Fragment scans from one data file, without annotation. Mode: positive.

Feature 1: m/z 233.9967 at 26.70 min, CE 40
233.9965 21
228.9908 8
210.9806 100
198.0196 9
193.0146 8
192.9704 25
175.0039 84
126.9825 10
98.0604 32
80.9478 12

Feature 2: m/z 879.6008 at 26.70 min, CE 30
879.6001 100
286.9865 7
133.0812 1
89.0549 3
87.0392 1

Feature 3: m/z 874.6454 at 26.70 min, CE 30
312.2942 5
311.2908 100
133.0813 10
89.0549 21

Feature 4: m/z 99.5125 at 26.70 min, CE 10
82.0654 5
58.9329 25
57.9350 100
56.9650 7

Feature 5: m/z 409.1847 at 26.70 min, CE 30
409.1838 100
334.8137 4
316.8028 3
315.7408 4
220.9352 4
193.2411 4
184.8891 9
107.9669 5
90.9768 11
80.9479 13

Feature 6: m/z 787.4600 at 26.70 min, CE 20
787.4576 100
312.2949 1
311.2914 6
283.2600 1
184.0696 2
177.1084 1
133.0820 2
89.0556 2

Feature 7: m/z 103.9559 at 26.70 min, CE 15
99.0252 9
92.0403 11
90.0199 28
62.9293 100
60.9579 13

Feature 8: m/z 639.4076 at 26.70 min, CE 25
639.4075 100
311.2937 1
283.2624 1
184.0724 1
133.0849 1
89.0587 1

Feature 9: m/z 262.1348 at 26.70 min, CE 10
262.1347 100

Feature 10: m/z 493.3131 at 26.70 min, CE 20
493.3135 100
356.9078 1
288.9206 9
220.9330 1
166.0924 1
165.0891 1
133.0838 2
122.0659 1
121.0626 1
89.0573 2

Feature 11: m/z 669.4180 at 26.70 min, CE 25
669.4180 100
311.2924 1
301.1750 1
283.2607 1
133.0826 1
121.0614 1
89.0562 1

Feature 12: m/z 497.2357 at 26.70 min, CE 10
497.2358 100
479.3939 3
457.3413 1
283.1747 6
227.1273 1
178.2295 1

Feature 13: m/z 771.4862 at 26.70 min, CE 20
771.4868 100
311.2934 1
226.9504 1
195.0981 3
195.0021 7
184.0726 9
133.0848 3
89.0586 3

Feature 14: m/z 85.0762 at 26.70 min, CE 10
85.0762 100
56.0496 1

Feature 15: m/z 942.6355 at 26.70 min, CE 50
135.0756 24
121.0599 50
119.0806 23
93.0648 26
91.0492 64
89.0546 100
87.0390 49
85.0961 27
71.0804 58
57.0647 41

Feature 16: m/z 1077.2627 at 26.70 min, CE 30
1077.2617 100
361.0212 18
360.0241 12
359.0239 16
357.0628 17
355.0654 15
299.0568 15
285.0048 18
91.0513 20
73.0406 12

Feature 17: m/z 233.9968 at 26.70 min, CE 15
233.9965 94
228.9911 73
210.9805 100
192.9702 5
107.9668 6

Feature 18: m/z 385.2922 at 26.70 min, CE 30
385.2922 100
362.0256 1
89.0579 1
87.0423 1

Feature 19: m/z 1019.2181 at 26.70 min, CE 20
1019.2166 74
576.0937 17
575.0932 100
501.0740 46
427.0544 7
371.0465 13
370.9387 12
353.0359 7
228.1991 10
227.1957 17

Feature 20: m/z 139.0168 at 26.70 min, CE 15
97.9909 7
56.9651 100

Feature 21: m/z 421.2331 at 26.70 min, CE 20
421.2327 100
321.1438 9
250.9006 3

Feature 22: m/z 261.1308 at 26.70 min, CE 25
261.1309 100

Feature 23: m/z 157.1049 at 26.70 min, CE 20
157.1047 37
133.9748 20
115.9643 100
92.9483 14
74.9377 11

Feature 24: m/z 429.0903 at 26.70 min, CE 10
429.0897 100
424.7949 2
406.7846 1
382.8933 1
364.8832 3
359.0294 14
357.0491 2
341.0191 4

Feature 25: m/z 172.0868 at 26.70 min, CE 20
172.0869 100
156.0640 1
149.9403 1
131.9297 1
130.0498 2
125.0709 1
119.0604 1
100.0756 1
88.9525 1
84.0444 1

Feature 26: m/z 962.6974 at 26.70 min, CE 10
962.6970 100
945.6706 6
503.1043 4
443.3696 3
429.0852 6
355.0662 3
311.2903 24
299.0573 3
177.1073 3
133.0808 4

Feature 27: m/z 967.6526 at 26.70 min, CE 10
967.6517 100
966.7112 2

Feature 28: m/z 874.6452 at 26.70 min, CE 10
874.6444 100
858.6223 1
857.6183 8
443.3703 1
312.2947 1
311.2908 12
221.1344 1
177.1078 2
133.0813 2
89.0550 1

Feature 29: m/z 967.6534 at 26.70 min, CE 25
967.6521 100
313.2970 1
312.2937 2
311.2904 2
286.9861 3
184.0685 2
133.0808 2
89.0544 3
87.0386 1
59.0436 1

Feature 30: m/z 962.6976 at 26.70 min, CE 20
312.2938 5
311.2904 100
177.1074 10
133.0809 22
89.0545 19

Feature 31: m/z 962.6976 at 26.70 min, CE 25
312.2938 4
311.2903 100
177.1073 4
133.0808 17
89.0544 24

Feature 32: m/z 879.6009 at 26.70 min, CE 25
879.6000 100
286.9867 5
177.1079 1
133.0813 2
89.0549 2
87.0393 1

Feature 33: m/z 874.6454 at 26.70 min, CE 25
312.2944 5
311.2909 100
177.1079 4
133.0814 16
89.0550 20

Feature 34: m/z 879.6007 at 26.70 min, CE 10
879.5996 100
878.6462 1

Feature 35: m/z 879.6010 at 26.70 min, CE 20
879.5999 100
286.9867 2
177.1078 1
133.0814 2
89.0550 2

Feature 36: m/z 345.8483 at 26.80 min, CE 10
329.2071 17
328.2057 100
322.9052 9
322.8317 8
304.8948 5
304.8706 4
281.8990 6
263.8884 6
133.0860 5

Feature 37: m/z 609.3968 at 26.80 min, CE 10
609.3988 100
472.9026 1
355.0684 1

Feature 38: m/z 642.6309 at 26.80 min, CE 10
642.6304 100
607.2632 5
467.3121 6
425.8002 6
408.3936 5
306.1462 5
256.2033 5
217.9169 6
200.1673 5
63.0321 5

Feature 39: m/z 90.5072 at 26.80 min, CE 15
88.0044 100
78.9991 7

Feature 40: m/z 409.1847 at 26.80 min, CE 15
409.1840 100
388.7696 1
386.8005 1
344.7976 4
340.8043 1
220.9351 3
189.1939 2
124.1295 1
107.9671 2
80.9479 3

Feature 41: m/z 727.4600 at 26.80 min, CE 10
727.4601 100
431.0863 1
370.3545 1
369.3510 4
355.0688 1
239.0940 1
221.0835 1

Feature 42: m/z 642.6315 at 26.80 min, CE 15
642.6302 100
626.3640 6
573.3737 6
522.1197 6
494.0295 5
477.1205 5
367.2870 6
356.6551 6
135.0324 4
98.1223 6

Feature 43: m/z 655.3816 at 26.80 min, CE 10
655.5622 2
655.4888 3
655.3813 100
654.5538 1
654.4262 2

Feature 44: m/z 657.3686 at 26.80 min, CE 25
657.3688 100
456.8981 4
440.4251 3
393.9719 4
387.1498 5
371.6758 4
314.2735 4
227.0783 4
64.9078 4
60.0741 2

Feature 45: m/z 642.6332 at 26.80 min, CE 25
642.6310 100
614.1064 6
591.2410 5
335.3425 34
201.8355 5
189.0052 5
178.2142 6
176.1259 5
107.9670 6
74.9416 5

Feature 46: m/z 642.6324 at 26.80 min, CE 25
642.6309 100
624.6353 5
574.8178 5
514.3165 4
335.3427 47
308.2947 6
269.0136 4
105.8936 4
95.9529 4
91.8623 4

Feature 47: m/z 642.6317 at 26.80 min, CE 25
642.6304 100
583.9354 7
582.9883 6
405.2165 6
373.0508 7
335.3424 53
311.6837 6
308.2958 15
177.8224 7
131.8394 6

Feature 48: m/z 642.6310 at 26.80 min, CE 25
642.6307 100
432.6507 3
403.2791 3
395.8859 3
335.3431 4
326.7593 3
316.2348 3
304.2216 3
295.9680 2
224.1419 3

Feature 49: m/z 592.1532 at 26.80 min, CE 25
416.1208 13
330.0320 7
263.1284 100
178.2280 7

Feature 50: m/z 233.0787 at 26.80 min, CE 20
233.0794 100
215.0894 7
207.0540 24
194.9111 8
189.0435 8
181.0383 6
178.2262 15
163.0280 31
145.0172 6
84.9599 7

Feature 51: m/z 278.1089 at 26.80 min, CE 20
278.1098 100
255.8594 11
254.8623 18
234.0732 9
233.0700 11
226.8992 6
210.9049 6
90.9767 13
84.0749 5
80.9482 41

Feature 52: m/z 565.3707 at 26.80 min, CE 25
565.3719 100
564.6462 1

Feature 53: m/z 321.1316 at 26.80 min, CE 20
321.1319 100
277.0965 8
245.0606 1
233.0704 4
193.1309 2
164.0124 2
66.9268 2
54.9796 2

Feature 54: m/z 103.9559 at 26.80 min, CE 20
103.9559 7
62.9293 100

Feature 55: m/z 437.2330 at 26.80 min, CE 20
437.2360 100
347.8931 3
288.9218 7
220.9347 10
192.9648 3
192.9517 3
187.9874 3
162.8618 3

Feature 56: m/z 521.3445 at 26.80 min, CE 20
521.3449 100
521.3078 10
521.2543 4

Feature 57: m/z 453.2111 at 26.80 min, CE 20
453.2105 100
407.7452 1
381.8000 1
363.7902 1
271.3321 1
164.0551 1
156.9246 1
103.0495 1
90.9768 2
83.0049 1

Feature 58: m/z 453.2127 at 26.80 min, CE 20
453.2107 100
406.1674 2
368.9937 3
277.8246 3
269.7782 3
265.1543 3
219.1843 3
183.9266 3
135.1703 3
121.9460 3

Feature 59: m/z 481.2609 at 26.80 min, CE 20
481.2628 100
464.4038 7
432.4556 4
308.3336 4
287.7404 2
258.1852 2
203.1543 3
191.1519 3
178.2254 9
50.0537 2

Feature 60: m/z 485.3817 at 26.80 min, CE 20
485.3822 100
439.8451 3
346.7330 2
340.3241 2
255.2518 2
207.8588 2
202.1618 1
178.2276 3
110.1467 2
110.0480 2

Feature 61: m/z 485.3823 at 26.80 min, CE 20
485.3813 100
448.9868 4
400.0537 5
373.4131 5
331.1262 4
295.8196 5
291.8285 4
178.2255 14
145.0102 4
89.9138 5

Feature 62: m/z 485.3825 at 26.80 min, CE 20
485.3822 100
427.8012 4
363.2698 3
271.1167 4
260.0321 3
174.9203 4
151.8953 3
144.9983 3
142.8249 4
141.0887 3

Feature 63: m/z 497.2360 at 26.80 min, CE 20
497.2370 100
468.9264 2
405.2263 2
269.2159 2
236.2813 2
226.0157 2
214.8702 2
207.2051 2
108.8924 2
90.9770 2

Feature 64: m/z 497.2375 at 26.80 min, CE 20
497.2370 100
483.5119 2
467.9491 2
453.7428 2
280.2176 2
224.9205 2
211.0337 2
178.2144 2
72.9810 2
51.9095 2

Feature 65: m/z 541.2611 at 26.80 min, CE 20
541.2632 100
518.1501 2
492.2706 2
468.3290 2
449.4705 2
301.8007 2
186.0378 2
182.9848 2
115.1538 2
110.1498 2

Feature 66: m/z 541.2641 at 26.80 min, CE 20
541.2639 100
533.6241 6
495.5438 5
417.6867 5
290.0447 5
249.2013 5
248.3115 5
125.1282 5
96.9246 5
64.0859 5

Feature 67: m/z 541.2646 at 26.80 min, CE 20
541.2632 100
491.1512 5
430.4902 5
354.9238 4
330.1812 4
301.3729 5
199.9193 4
89.0600 5
68.0021 5
50.0590 4

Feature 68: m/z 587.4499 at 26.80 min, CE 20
587.4506 100
566.5073 3
463.9329 4
377.2069 4
374.8292 4
334.6773 4
167.8828 5
165.0121 4
134.9782 3
68.0550 2

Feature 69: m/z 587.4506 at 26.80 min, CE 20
587.4517 100
354.8437 5
347.9424 4
300.3170 5
288.9238 5
268.7086 5
227.0210 6
133.0859 8
114.9663 5
104.0355 5

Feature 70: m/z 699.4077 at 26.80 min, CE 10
699.4073 100
369.3509 1

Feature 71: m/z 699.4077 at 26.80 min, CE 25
699.4073 100
359.1662 1
331.1871 3
312.2969 1
311.2935 5
133.0845 2
104.9995 1
89.0583 2
71.0840 1

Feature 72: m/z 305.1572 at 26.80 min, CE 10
305.1570 100
305.0269 1

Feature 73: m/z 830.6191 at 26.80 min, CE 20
312.2946 7
311.2912 100
177.1082 8
133.0817 18
89.0553 14

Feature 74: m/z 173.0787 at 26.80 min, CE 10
173.0787 100
149.9408 1

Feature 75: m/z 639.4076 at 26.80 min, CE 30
639.4074 100
311.2938 1
283.2625 1
184.0724 1
89.0586 1

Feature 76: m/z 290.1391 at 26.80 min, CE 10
290.1388 100
267.0589 2
266.8735 1
229.9962 1
168.1020 4

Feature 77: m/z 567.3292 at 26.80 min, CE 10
567.3293 100
441.3208 1

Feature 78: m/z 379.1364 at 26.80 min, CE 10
379.1364 100
339.1827 1
291.2316 1
195.1222 1

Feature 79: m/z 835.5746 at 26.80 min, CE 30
835.5743 100
227.1965 1
133.0816 1
89.0551 2

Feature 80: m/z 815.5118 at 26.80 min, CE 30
730.4046 90
375.1967 32
243.1169 32
227.1968 56
184.0692 55
133.0813 64
114.0614 85
89.0549 100
87.0395 46
71.0807 32

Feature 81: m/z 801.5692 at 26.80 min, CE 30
801.5687 100
283.2599 1

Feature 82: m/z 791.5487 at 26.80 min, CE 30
791.5479 100
227.1970 1
133.0819 2
89.0554 4
87.0398 1
59.0447 1

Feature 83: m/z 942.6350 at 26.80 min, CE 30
291.2277 21
247.2012 29
147.0754 10
133.0809 46
121.0597 11
89.0544 100
87.0388 39
85.0959 19
71.0802 31
57.0645 11

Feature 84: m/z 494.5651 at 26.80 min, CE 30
494.5662 100
408.7904 5
363.7899 5
358.9564 5
230.9933 7
228.9983 27
178.2265 12
173.0783 5
145.1683 5
80.9477 5

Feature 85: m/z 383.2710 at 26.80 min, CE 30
230.9942 7
229.9967 9
228.9979 7
173.0787 11
159.0207 100
107.9668 4
90.9767 7
80.9479 8

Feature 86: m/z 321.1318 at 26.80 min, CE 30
321.1323 100
277.0963 51
274.8559 26
257.8436 15
256.8456 22
233.0701 75
207.0543 27
189.0437 32
184.8893 29
163.0281 17

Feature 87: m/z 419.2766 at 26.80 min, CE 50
419.2777 100
333.1666 19
293.1351 28
171.0613 21
155.0663 19
142.0584 20
112.0477 22
111.0399 6
98.0320 6
83.0084 37

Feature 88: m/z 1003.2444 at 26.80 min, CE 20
1003.2426 100
431.0830 5
373.0956 4
371.0972 3
361.0218 3
358.0637 4
357.0633 10
356.0663 6
355.0658 7
299.0574 3

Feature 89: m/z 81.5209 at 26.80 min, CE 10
79.0182 13
56.9650 100

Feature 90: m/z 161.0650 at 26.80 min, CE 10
161.0650 100
148.0571 1
139.0518 6
137.9679 2
132.9686 1
119.9574 11
116.9742 1
114.9566 2

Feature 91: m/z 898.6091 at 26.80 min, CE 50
135.0759 20
121.0601 48
119.0809 20
93.0651 19
91.0494 51
89.0549 100
87.0393 39
85.0964 25
71.0807 55
57.0649 38

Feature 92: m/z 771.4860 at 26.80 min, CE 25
771.4867 100
515.3701 7
489.3551 6
311.2937 5
226.9506 3
195.0984 16
195.0023 9
184.0724 10
133.0849 4
89.0587 5

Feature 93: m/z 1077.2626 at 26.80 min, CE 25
1077.2614 100
361.0214 9
360.0241 7
359.0238 8
358.0632 6
357.0627 15
356.0657 11
355.0653 14
299.0569 8
91.0514 6

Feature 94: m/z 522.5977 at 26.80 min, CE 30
522.5975 100
89.0585 1

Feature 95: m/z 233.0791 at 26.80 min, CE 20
233.0796 100
215.0894 10
212.9226 7
209.9786 6
207.0544 27
194.9115 12
189.0436 22
163.0282 38
145.0176 10
119.0018 7

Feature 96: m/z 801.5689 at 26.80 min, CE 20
801.5691 100
283.2599 3
133.0817 1

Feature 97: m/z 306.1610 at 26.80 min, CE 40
306.1610 100
231.8858 2
198.8847 2
197.8868 3
143.9968 2
125.9863 4
120.9810 2
102.9706 5
90.9769 7
84.9600 28

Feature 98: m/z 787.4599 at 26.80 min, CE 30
787.4596 46
312.2971 22
311.2936 100
184.0723 18
133.0849 9
89.0587 17

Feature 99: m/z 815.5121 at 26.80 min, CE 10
815.5116 100

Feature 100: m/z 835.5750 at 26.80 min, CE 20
835.5744 100
357.0646 1
356.0675 1
355.0669 1
227.1969 1
177.1081 1
133.0817 2
89.0552 2

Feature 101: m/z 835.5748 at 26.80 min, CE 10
835.5741 100
835.2400 1
834.6196 1

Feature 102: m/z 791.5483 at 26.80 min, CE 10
791.5476 100
790.5915 2

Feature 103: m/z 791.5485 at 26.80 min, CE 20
791.5481 100
227.1971 1
177.1084 1
133.0820 3
117.0870 1
89.0555 2
59.0448 1

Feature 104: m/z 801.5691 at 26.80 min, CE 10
801.5686 100
801.4939 8

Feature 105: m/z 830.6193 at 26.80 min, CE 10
830.6182 100
814.5965 1
813.5927 8
443.3700 1
312.2947 1
311.2912 11
177.1082 1
133.0818 1

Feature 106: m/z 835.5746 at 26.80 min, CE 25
835.5742 100
357.0648 1
356.0678 1
355.0668 1
227.1969 1
177.1080 1
133.0816 2
89.0552 2
87.0396 1

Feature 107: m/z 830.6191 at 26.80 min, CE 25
312.2946 7
311.2911 100
133.0817 15
89.0552 18

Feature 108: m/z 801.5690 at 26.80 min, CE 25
801.5685 100
283.2599 1

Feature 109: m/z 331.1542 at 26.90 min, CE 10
331.1534 100
308.9362 4
307.9407 7
307.9017 4
290.8894 4
289.9305 9
289.8900 9
284.8829 4
266.8733 14
248.8624 5

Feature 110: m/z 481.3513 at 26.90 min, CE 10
481.3509 100
394.1844 1
370.8721 1
354.0118 1
338.1625 1
319.1823 1
295.1945 1
217.1919 1
184.9745 1
133.1521 1

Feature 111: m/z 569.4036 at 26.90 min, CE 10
569.4031 100
499.7612 2
471.6501 1
390.6651 2
280.7893 2
206.2031 1
178.2255 2
175.9459 2
134.9514 2
59.8937 1

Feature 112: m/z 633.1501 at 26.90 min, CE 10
633.1500 100
449.0311 6
414.9462 6
407.7704 7
359.8979 7
314.0185 7
187.0396 7
173.0777 10
120.8713 7
80.0414 5

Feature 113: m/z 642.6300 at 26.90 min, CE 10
642.6307 100
504.3179 4
373.9146 4
343.1139 4
300.0607 4
252.9861 4
196.2113 4
137.0567 4
89.8672 4
70.8891 4

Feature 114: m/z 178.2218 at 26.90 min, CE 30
155.9331 100
154.9356 93
132.9583 55
127.9798 74
114.9713 40
109.1219 40
96.8964 39
95.8986 59
88.0216 82
73.0285 38

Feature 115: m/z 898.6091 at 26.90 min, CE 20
291.2282 38
247.2017 12
177.1078 45
175.0921 19
133.0813 100
131.0657 22
89.0549 82
87.0393 36
85.0964 11
71.0807 15

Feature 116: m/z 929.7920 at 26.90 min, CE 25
353.2296 4
286.9891 62
264.2676 9
228.2025 5
227.1994 12
184.0720 5
59.0589 100

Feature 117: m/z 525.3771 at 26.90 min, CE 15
525.3770 100
464.2177 1
323.9037 1
269.0977 1
204.9149 1
200.1385 1
197.9554 1
131.1071 1
107.9671 1
61.9430 1

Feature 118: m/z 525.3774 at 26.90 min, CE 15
525.3766 100
460.2875 2
447.9741 3
432.0405 2
424.1453 2
410.6749 3
279.8860 2
140.9809 3
140.1831 2
69.9170 3

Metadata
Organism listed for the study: Homo sapiens
Title: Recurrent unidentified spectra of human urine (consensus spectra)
